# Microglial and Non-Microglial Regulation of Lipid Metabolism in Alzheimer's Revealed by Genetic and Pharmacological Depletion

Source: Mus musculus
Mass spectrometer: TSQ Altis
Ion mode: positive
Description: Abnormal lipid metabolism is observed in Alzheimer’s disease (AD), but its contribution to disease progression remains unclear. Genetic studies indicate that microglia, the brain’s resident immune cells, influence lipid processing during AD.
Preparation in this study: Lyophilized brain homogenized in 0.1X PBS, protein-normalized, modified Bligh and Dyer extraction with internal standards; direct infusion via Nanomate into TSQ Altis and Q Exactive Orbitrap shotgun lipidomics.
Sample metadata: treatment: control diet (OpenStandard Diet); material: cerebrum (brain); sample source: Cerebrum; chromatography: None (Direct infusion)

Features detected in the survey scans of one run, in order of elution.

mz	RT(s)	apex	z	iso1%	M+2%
627.1	3	1.5e6	1	49	-
725.0	5	1.1e5	-	-	-
747.4	6	1.6e5	-	-	-
628.7	7	5.7e4	-	-	-
644.9	7	1.1e5	-	-	-
702.9	7	8.5e4	-	-	-
640.8	8	1.3e5	-	-	-
780.8	9	1.3e5	-	-	-
709.9	9	1.2e5	-	-	-
754.9	9	1.2e5	-	-	-
586.3	10	8.3e5	-	-	-
585.2	10	7.3e5	-	-	-
838.7	10	1.5e5	-	-	-
800.1	10	7.6e4	-	-	-
684.8	10	6.1e4	-	-	-
833.0	10	1.3e5	-	-	-
711.0	10	1.2e5	-	-	-
719.9	10	1.2e5	-	-	-
830.0	11	1.3e5	-	-	-
802.7	11	1.1e5	-	-	-
750.7	11	1.0e5	-	-	-
798.8	11	7.5e4	-	-	-
711.8	13	1.0e5	-	-	-
801.4	13	8.9e5	1	58	-
582.6	13	1.0e5	-	-	-
